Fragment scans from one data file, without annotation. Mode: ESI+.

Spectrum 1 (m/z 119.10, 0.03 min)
```
57.77=86%
58.90=100%
59.83=5%
71.84=89%
72.97=6%
100.73=4%
```

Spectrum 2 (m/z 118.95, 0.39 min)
```
57.82=100%
58.91=93%
59.92=5%
71.81=96%
72.95=4%
99.89=4%
100.93=8%
```

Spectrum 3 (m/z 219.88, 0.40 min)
```
95.05=35%
101.97=63%
116.95=22%
118.03=79%
118.82=55%
122.87=18%
123.81=22%
132.13=14%
132.83=24%
147.77=12%
148.85=12%
151.31=16%
171.86=15%
176.14=81%
192.10=27%
193.76=12%
201.06=84%
202.02=100%
```

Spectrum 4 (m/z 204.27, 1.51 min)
```
108.84=3%
112.92=33%
114.77=3%
133.14=6%
142.89=41%
158.05=10%
159.95=6%
163.09=3%
167.01=5%
175.04=4%
176.09=3%
184.88=100%
186.03=26%
186.97=12%
188.13=33%
```

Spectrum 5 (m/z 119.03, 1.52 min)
```
57.81=33%
58.87=39%
71.86=100%
72.79=8%
```

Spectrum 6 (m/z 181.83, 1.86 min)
```
118.84=100%
119.84=7%
135.95=6%
136.89=11%
164.93=16%
```

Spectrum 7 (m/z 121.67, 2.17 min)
```
79.91=5%
80.95=38%
92.96=39%
94.09=5%
102.92=23%
104.99=100%
```

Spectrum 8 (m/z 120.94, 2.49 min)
```
58.91=8%
71.92=17%
73.77=100%
92.96=19%
101.86=92%
102.95=9%
```

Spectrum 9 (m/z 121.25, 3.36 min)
```
58.90=6%
73.83=100%
74.88=8%
80.92=7%
92.88=72%
93.98=24%
101.92=93%
103.02=44%
103.99=4%
105.08=3%
```

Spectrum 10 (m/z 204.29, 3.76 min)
```
112.88=33%
115.91=4%
125.06=4%
142.91=74%
144.04=9%
158.10=4%
162.10=3%
166.99=6%
175.10=6%
176.15=5%
184.91=100%
186.07=28%
187.00=6%
```

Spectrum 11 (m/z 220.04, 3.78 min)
```
74.05=10%
117.04=25%
118.03=15%
119.03=51%
130.19=15%
132.96=14%
133.83=7%
144.73=6%
148.00=7%
163.05=8%
175.12=13%
176.02=74%
177.12=28%
184.08=13%
188.09=7%
191.23=8%
200.95=100%
202.12=57%
```

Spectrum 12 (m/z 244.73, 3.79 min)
```
111.97=9%
117.96=5%
120.06=5%
128.96=4%
147.06=10%
156.00=10%
167.05=4%
181.07=14%
184.11=8%
185.00=17%
199.23=4%
200.07=10%
214.24=7%
217.14=16%
226.10=58%
226.99=100%
228.24=18%
```

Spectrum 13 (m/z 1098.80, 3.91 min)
```
512.36=5%
851.91=5%
895.58=11%
982.45=19%
1006.36=6%
1007.36=4%
1015.36=5%
1025.04=10%
1030.27=4%
1032.45=6%
1039.00=47%
1039.72=23%
1065.08=71%
1065.65=83%
1066.29=100%
1067.04=57%
1067.76=36%
1081.59=9%
```

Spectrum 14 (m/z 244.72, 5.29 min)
```
120.00=16%
120.98=6%
129.07=10%
147.05=12%
148.05=4%
156.02=7%
180.99=39%
184.04=3%
184.97=21%
199.18=6%
200.11=6%
209.09=4%
213.28=5%
215.11=4%
217.00=40%
226.09=31%
227.00=100%
228.13=31%
```

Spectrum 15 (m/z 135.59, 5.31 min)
```
86.91=11%
88.98=5%
106.89=100%
108.00=7%
117.99=5%
118.95=56%
```

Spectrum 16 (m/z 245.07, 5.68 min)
```
112.00=8%
119.93=8%
129.11=6%
147.05=16%
156.02=10%
181.00=22%
184.09=8%
185.08=22%
186.10=5%
200.06=12%
209.10=5%
210.05=4%
214.14=7%
217.00=20%
226.04=48%
227.16=100%
228.16=28%
229.16=5%
```

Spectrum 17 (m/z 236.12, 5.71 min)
```
69.91=6%
109.91=42%
118.01=4%
137.93=11%
162.05=53%
163.04=6%
165.95=100%
166.95=8%
189.96=19%
190.99=6%
207.04=58%
208.04=7%
217.04=17%
218.01=9%
```

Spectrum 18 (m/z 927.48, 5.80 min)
```
469.09=6%
511.55=6%
583.22=14%
584.00=6%
589.60=93%
703.91=6%
750.41=12%
813.41=12%
814.52=70%
828.41=16%
834.45=6%
844.27=6%
848.32=16%
907.73=6%
908.60=63%
909.52=100%
910.23=11%
911.00=6%
```

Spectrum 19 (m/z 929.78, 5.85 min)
```
533.41=4%
591.55=100%
816.50=5%
840.04=4%
910.44=53%
911.34=17%
912.57=11%
913.46=7%
```

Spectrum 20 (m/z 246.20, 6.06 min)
```
120.01=23%
121.03=15%
129.06=13%
156.05=32%
181.12=78%
185.05=22%
187.06=16%
200.04=12%
201.15=18%
202.10=20%
203.11=10%
210.04=11%
217.16=45%
218.16=12%
219.10=40%
227.15=66%
228.05=100%
229.10=67%
```

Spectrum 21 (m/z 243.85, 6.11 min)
```
129.01=12%
147.02=8%
153.08=5%
184.13=5%
185.05=7%
195.12=3%
197.14=4%
198.14=7%
209.04=6%
214.11=4%
215.08=4%
224.97=46%
226.05=100%
226.98=42%
235.71=4%
```

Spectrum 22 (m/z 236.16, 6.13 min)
```
69.89=7%
109.92=42%
117.97=4%
137.85=12%
162.02=59%
163.10=5%
165.89=100%
167.02=9%
189.96=18%
191.09=7%
207.05=63%
208.05=6%
217.02=18%
218.04=11%
```

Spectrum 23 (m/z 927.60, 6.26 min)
```
569.52=22%
585.45=8%
627.57=66%
628.53=16%
629.41=5%
643.69=15%
655.59=12%
657.64=49%
658.60=15%
669.74=7%
670.63=7%
671.49=100%
672.65=28%
673.66=17%
685.64=51%
686.47=20%
825.73=8%
839.78=5%
```

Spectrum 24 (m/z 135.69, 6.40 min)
```
86.94=15%
88.93=7%
90.99=6%
92.96=4%
106.89=24%
117.00=4%
118.85=100%
```

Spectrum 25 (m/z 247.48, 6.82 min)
```
86.02=5%
117.99=48%
129.05=6%
133.00=7%
147.09=8%
147.98=13%
175.07=6%
201.04=24%
202.09=16%
203.21=6%
204.08=7%
211.12=16%
219.12=22%
220.13=4%
228.15=5%
229.00=100%
229.99=31%
238.28=6%
```

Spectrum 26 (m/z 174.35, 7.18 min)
```
59.85=34%
69.94=7%
111.99=7%
114.02=16%
115.91=28%
127.00=9%
128.04=18%
129.02=12%
129.92=29%
131.04=7%
132.00=4%
147.00=4%
156.01=22%
156.95=100%
158.05=64%
```

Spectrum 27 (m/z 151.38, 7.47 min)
```
80.88=12%
103.98=6%
104.88=23%
105.98=5%
106.96=4%
108.90=8%
109.82=21%
123.07=4%
127.88=6%
130.44=7%
132.92=29%
133.85=100%
134.87=13%
139.22=16%
```

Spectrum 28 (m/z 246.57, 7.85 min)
```
118.01=19%
129.05=11%
133.03=6%
147.07=11%
148.01=12%
182.09=10%
186.09=7%
200.09=14%
201.06=30%
202.15=14%
203.13=5%
211.09=8%
218.06=20%
219.14=19%
228.04=71%
229.12=100%
230.13=6%
236.63=10%
```

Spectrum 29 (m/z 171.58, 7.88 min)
```
109.96=9%
111.90=3%
124.98=13%
126.07=20%
130.00=4%
135.08=6%
142.98=11%
152.99=100%
153.97=21%
155.03=9%
```

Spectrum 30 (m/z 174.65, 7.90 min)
```
59.92=31%
69.96=5%
112.00=5%
113.96=15%
115.94=27%
127.95=10%
128.88=11%
129.92=21%
146.98=3%
156.00=16%
156.97=100%
157.99=49%
165.00=3%
```

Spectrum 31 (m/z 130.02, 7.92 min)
```
59.91=5%
69.94=86%
83.98=100%
111.00=15%
111.95=11%
```

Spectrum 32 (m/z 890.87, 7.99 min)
```
383.38=58%
553.50=49%
613.45=4%
627.39=100%
628.32=26%
629.36=15%
661.27=20%
791.59=8%
825.55=4%
846.64=4%
868.05=12%
871.47=18%
872.38=18%
873.34=30%
874.45=4%
```

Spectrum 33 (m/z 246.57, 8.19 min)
```
117.97=12%
119.97=6%
129.06=8%
132.95=9%
147.05=12%
148.00=6%
182.14=11%
187.10=7%
200.10=9%
201.09=26%
202.12=15%
211.09=9%
218.18=14%
219.17=16%
228.09=62%
228.98=100%
230.05=7%
236.83=11%
```

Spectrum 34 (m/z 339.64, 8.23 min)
```
149.06=4%
156.14=4%
163.11=3%
170.08=4%
177.18=3%
184.12=5%
191.21=3%
198.21=5%
212.17=5%
226.15=7%
240.18=6%
254.24=6%
268.26=4%
282.25=4%
303.26=50%
304.26=18%
321.26=100%
322.23=35%
```

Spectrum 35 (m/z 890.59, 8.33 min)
```
383.32=47%
384.27=10%
627.39=100%
628.40=27%
661.14=5%
871.41=15%
872.50=34%
873.44=9%
```

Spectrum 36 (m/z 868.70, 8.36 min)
```
303.23=4%
338.32=100%
475.19=8%
599.51=4%
801.96=3%
849.38=12%
850.43=9%
851.34=13%
```

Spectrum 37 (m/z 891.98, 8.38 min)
```
383.09=3%
384.32=14%
553.51=100%
554.51=21%
627.64=4%
628.29=38%
662.40=7%
856.36=4%
858.95=9%
872.56=37%
873.63=31%
874.37=69%
```

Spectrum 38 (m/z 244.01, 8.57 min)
```
120.01=9%
129.08=9%
146.94=24%
182.00=5%
185.05=11%
197.15=12%
198.14=9%
199.10=5%
209.02=9%
211.26=5%
215.13=18%
217.06=21%
224.99=55%
226.04=100%
226.99=82%
228.07=8%
234.33=6%
235.49=4%
```

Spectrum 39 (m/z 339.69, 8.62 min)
```
149.04=4%
156.09=3%
170.16=4%
184.18=4%
191.22=4%
198.16=6%
212.20=5%
226.13=6%
240.20=5%
254.21=5%
268.26=5%
282.20=5%
303.23=46%
304.27=21%
321.23=100%
322.23=38%
```

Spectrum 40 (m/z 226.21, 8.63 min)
```
128.05=3%
142.22=7%
170.18=5%
191.15=44%
209.16=100%
210.25=11%
```

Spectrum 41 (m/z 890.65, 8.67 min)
```
383.19=47%
385.36=3%
493.32=7%
553.54=15%
627.32=100%
628.44=19%
667.45=3%
720.50=8%
772.18=4%
777.18=3%
835.32=7%
864.00=3%
871.49=18%
872.46=21%
873.59=50%
```

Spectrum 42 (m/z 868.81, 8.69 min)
```
338.40=100%
419.09=5%
475.16=20%
543.18=4%
849.28=12%
850.45=5%
851.46=5%
```

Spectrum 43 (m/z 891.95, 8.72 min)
```
384.41=5%
553.52=100%
554.55=21%
627.27=9%
628.41=28%
727.96=5%
773.27=3%
802.78=6%
818.91=4%
846.50=7%
854.36=9%
872.54=24%
873.34=28%
874.34=38%
```

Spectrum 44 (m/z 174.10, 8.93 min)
```
59.93=35%
69.90=31%
113.97=76%
116.03=29%
117.05=14%
127.05=81%
128.02=57%
129.00=15%
130.05=34%
130.98=65%
132.05=12%
153.03=12%
154.99=46%
155.94=84%
157.10=100%
158.03=54%
164.51=13%
165.07=15%
```

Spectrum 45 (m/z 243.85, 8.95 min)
```
129.01=13%
130.02=4%
147.01=19%
184.05=3%
185.06=6%
186.96=4%
197.13=15%
198.11=6%
199.19=4%
209.15=7%
211.18=4%
215.06=24%
217.13=5%
225.02=60%
226.08=100%
226.99=78%
234.43=5%
235.39=4%
```

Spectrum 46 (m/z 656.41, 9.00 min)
```
325.27=3%
403.13=10%
528.40=50%
541.36=3%
612.48=51%
629.35=100%
638.64=4%
639.59=9%
```

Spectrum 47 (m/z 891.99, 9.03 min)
```
553.53=100%
554.62=49%
628.32=48%
629.18=5%
760.45=4%
785.45=5%
806.00=4%
834.36=4%
835.36=4%
860.55=5%
865.27=4%
869.55=4%
872.09=4%
872.64=26%
873.54=47%
874.51=18%
```

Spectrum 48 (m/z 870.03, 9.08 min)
```
303.33=5%
321.37=4%
338.29=100%
339.34=29%
419.09=6%
475.15=21%
476.24=5%
771.63=3%
850.40=4%
852.34=4%
```

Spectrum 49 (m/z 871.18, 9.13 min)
```
338.40=100%
339.46=97%
340.47=14%
419.36=5%
420.00=5%
457.73=4%
475.23=33%
592.27=4%
790.00=4%
812.00=4%
851.48=31%
852.44=33%
853.23=20%
854.18=4%
```

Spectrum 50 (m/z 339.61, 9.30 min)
```
128.05=3%
149.12=3%
156.09=4%
163.10=4%
170.02=6%
177.06=4%
184.11=5%
198.16=5%
212.16=6%
226.09=6%
240.14=5%
254.16=6%
268.32=6%
282.27=4%
303.25=53%
304.25=16%
321.24=100%
322.21=30%
```

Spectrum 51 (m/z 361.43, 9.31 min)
```
115.99=4%
181.09=5%
213.06=4%
213.99=6%
228.96=10%
230.28=4%
244.17=10%
244.99=100%
246.01=14%
247.34=6%
248.03=3%
263.17=4%
315.13=3%
338.28=11%
342.26=14%
343.04=17%
344.22=15%
351.74=7%
```

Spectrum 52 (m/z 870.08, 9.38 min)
```
338.30=100%
339.32=22%
419.15=6%
475.09=26%
810.32=3%
851.33=11%
852.43=12%
```

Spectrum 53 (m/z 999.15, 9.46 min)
```
474.38=12%
656.32=20%
684.36=100%
685.43=51%
686.23=10%
917.64=3%
971.23=13%
979.53=15%
980.38=16%
982.50=8%
```

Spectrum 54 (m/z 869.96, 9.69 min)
```
321.41=7%
338.26=100%
339.32=11%
419.09=10%
475.13=18%
851.33=5%
852.50=5%
```

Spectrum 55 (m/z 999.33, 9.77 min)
```
474.41=8%
684.37=100%
685.30=27%
686.45=3%
789.45=3%
835.45=3%
867.73=4%
979.45=16%
980.41=17%
982.32=13%
```

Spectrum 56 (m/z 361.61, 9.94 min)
```
115.94=13%
181.12=19%
214.10=13%
229.17=27%
231.12=25%
234.60=17%
245.02=83%
246.11=46%
247.28=16%
248.93=16%
254.19=13%
279.63=16%
338.25=33%
342.96=73%
344.04=100%
345.20=37%
352.03=47%
352.77=18%
```

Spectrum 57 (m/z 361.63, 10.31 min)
```
148.00=15%
181.06=26%
214.06=23%
229.23=47%
231.05=24%
244.21=13%
245.06=100%
246.09=75%
247.06=20%
249.14=13%
315.53=21%
326.05=14%
338.51=27%
342.13=20%
343.11=88%
344.14=88%
351.48=36%
352.60=16%
```

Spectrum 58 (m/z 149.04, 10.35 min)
```
101.92=14%
129.90=100%
130.88=11%
```

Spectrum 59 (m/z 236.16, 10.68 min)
```
69.88=6%
109.96=42%
137.89=11%
162.01=51%
162.96=5%
165.94=100%
166.97=8%
190.00=19%
191.08=7%
207.01=58%
208.01=8%
217.05=20%
218.03=11%
```

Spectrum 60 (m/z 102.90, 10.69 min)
```
55.80=43%
56.93=6%
69.98=4%
73.86=92%
74.98=4%
83.78=100%
84.91=16%
```

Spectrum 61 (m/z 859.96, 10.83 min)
```
619.45=81%
620.45=5%
647.22=12%
760.41=42%
761.41=11%
762.13=11%
814.59=13%
827.54=23%
831.36=6%
840.36=33%
841.42=50%
842.36=28%
843.50=100%
```

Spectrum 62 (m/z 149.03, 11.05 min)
```
101.86=19%
129.87=100%
130.93=15%
132.89=4%
```

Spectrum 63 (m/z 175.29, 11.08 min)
```
59.87=33%
69.94=4%
111.99=9%
113.94=12%
115.92=27%
127.95=6%
129.01=14%
130.05=31%
142.96=4%
155.96=8%
156.97=100%
157.97=70%
159.06=11%
```

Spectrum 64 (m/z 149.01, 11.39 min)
```
101.92=14%
129.96=100%
130.91=11%
```

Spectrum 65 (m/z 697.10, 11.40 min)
```
313.38=5%
549.48=57%
550.51=27%
551.43=100%
651.32=8%
652.32=6%
677.36=4%
678.39=17%
679.28=16%
680.37=20%
```

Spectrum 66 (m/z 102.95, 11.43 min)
```
55.83=45%
56.85=6%
73.84=100%
74.94=3%
83.89=72%
84.83=14%
```

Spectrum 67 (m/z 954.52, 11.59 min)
```
616.26=100%
617.33=49%
824.27=6%
921.74=28%
935.34=31%
936.32=14%
```

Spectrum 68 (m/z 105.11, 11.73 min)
```
55.88=21%
57.82=23%
59.85=47%
85.88=33%
86.79=100%
87.87=14%
```

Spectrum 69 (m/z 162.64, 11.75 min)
```
59.87=75%
101.90=25%
102.89=63%
105.07=4%
111.94=5%
115.98=18%
120.00=9%
121.00=4%
133.97=5%
135.08=4%
143.89=100%
145.00=60%
145.99=5%
```

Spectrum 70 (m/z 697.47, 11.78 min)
```
311.39=4%
360.38=15%
549.45=25%
550.43=27%
551.43=100%
552.50=21%
652.38=6%
678.39=16%
679.32=21%
680.35=20%
681.44=5%
```

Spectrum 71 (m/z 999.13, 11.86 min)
```
474.32=13%
656.27=3%
684.31=100%
685.26=32%
964.69=8%
979.14=5%
980.50=6%
981.27=12%
982.32=14%
```

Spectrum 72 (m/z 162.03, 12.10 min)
```
59.86=8%
100.94=5%
102.81=7%
114.87=21%
142.92=100%
143.93=75%
144.91=5%
```

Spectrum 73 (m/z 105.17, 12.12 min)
```
55.86=7%
57.89=16%
59.83=100%
63.92=3%
85.97=25%
86.82=62%
87.94=21%
```

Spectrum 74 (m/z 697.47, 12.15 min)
```
313.23=4%
360.37=12%
549.47=40%
550.48=27%
551.46=100%
552.54=24%
652.30=5%
678.40=18%
679.36=17%
680.40=23%
681.30=3%
```

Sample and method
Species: Streptomyces coelicolor
MS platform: LTQ FT
Preparation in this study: nanoDESI-MS directly from colonies on agar; polar and non-polar extraction solvents; LTQ FT instrument.
Method: nanoDESI-MS non-polar
Treatment: HYM signaling metabolite
Material: colony on agar
Data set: Streptomyces coelicolor vs. bacterial signaling molecules
MassIVE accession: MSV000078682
